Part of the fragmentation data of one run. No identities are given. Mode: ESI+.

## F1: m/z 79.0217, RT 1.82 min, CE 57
61.0112   234, 62.0190   67, 62.9905   35, 63.9983   999
79.0217   932

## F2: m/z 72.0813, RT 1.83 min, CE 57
53.0394   7, 55.0548   133, 56.0502   17, 57.0579   58
72.0813   999

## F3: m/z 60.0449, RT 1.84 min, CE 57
60.0450   999, 60.0643   189, 60.0814   193

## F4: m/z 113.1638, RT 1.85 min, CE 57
70.0293   799, 70.0656   999, 89.9737   713

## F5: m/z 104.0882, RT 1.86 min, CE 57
58.0657   221, 59.0736   45, 60.0814   999

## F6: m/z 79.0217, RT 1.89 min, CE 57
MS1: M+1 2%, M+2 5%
61.0112   235, 62.0191   64, 62.9905   35, 63.9983   999
79.0217   921

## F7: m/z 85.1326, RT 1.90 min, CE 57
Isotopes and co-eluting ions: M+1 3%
62.0876   739, 65.0761   955, 68.0501   999

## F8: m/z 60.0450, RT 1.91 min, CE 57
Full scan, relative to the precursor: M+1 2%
60.0450   999, 60.0582   162, 60.0643   501

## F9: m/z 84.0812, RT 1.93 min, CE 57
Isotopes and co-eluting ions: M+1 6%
55.0549   29, 56.0501   349, 67.0548   26, 84.0813   999

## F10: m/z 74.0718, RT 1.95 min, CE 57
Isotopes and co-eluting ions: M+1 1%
57.0453   999, 74.0718   350

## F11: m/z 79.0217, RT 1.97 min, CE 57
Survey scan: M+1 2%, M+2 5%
61.0113   219, 62.0191   75, 62.9905   39, 63.9983   999
79.0217   928

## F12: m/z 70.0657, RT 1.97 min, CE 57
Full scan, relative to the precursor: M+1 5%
68.0501   21, 70.0657   999

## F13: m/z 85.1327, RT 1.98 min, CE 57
85.0402   239, 85.0593   192, 85.0765   403, 85.0844   999

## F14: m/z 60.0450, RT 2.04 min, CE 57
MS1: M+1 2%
60.0450   999, 60.0584   220, 60.0643   713

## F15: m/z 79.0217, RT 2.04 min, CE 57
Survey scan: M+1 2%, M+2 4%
61.0112   231, 62.0191   74, 62.9905   39, 63.9983   999
79.0217   946

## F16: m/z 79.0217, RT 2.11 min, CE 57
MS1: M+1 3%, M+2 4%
61.0113   219, 62.0191   74, 62.9905   37, 63.9983   999
79.0217   939

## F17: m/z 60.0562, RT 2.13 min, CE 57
60.0451   180, 60.0562   999, 60.0641   177

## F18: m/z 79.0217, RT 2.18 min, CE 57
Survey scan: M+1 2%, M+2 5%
61.0113   250, 62.0191   77, 62.9906   39, 63.9984   998
79.0218   999

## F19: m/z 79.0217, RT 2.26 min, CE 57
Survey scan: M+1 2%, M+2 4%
61.0112   230, 62.0191   80, 62.9905   36, 63.9983   999
79.0217   983

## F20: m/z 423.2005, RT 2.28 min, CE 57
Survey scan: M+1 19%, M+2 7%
324.1321   16, 423.2005   999

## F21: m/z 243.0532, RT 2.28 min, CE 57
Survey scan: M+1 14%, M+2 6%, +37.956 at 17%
58.9019   221, 243.0528   999

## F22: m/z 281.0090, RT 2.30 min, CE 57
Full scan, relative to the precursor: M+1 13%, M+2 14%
112.8960   11, 281.0090   999

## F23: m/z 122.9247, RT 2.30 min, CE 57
68.5693   286, 76.8565   294, 80.0499   999, 86.5396   308
96.0446   337

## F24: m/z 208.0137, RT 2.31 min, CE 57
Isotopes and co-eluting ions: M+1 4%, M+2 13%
109.9349   22, 121.0844   43, 208.0138   999

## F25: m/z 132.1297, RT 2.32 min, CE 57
86.0969   999

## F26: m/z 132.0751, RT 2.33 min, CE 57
86.0968   999

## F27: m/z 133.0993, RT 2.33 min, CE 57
86.0969   209, 87.1001   999

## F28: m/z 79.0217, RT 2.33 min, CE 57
61.0112   220, 62.0190   67, 62.9905   37, 63.9983   999
79.0217   894

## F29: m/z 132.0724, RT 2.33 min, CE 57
86.0969   999

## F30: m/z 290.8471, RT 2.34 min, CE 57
122.9247   999, 206.8859   140

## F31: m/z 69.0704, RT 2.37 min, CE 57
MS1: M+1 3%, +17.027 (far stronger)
53.0029   419, 53.0393   442, 54.1739   164, 56.5105   173
62.6101   234, 67.0549   235, 69.0705   999

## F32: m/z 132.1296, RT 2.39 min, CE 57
69.0704   148, 86.0969   999

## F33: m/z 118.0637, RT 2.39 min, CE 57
58.0657   999, 59.0735   482

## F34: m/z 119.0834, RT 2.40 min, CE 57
58.0657   758, 59.0690   999, 59.0734   370, 60.0769   595

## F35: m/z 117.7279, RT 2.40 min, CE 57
58.0657   999, 59.0735   506

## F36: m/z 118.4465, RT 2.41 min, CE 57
58.0657   999, 59.0735   538

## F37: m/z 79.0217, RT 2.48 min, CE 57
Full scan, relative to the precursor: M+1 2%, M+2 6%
61.0112   227, 62.0190   71, 62.9905   38, 63.9983   999
79.0217   918

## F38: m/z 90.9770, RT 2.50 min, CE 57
62.9822   999, 69.4955   767

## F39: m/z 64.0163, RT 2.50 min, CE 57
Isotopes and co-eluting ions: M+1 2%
59.2005   999

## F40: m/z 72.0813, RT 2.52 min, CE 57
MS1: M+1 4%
53.0392   52, 55.0548   999, 56.0501   113, 57.0579   446
72.0813   647

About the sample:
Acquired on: Thermo Q Exactive HF hybrid Orbitrap
Preparation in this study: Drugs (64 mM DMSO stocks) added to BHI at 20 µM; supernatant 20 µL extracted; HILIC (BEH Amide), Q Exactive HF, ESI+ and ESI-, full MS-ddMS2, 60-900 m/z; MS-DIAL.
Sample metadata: treatment: Betaxololhydrochloride; dose: 20 µM; material: bacterial growth medium; medium: Brain Heart Infusion; run type: medium control
Data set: Bioaccumulation and degradation of drugs in stool-derived communities
Accession: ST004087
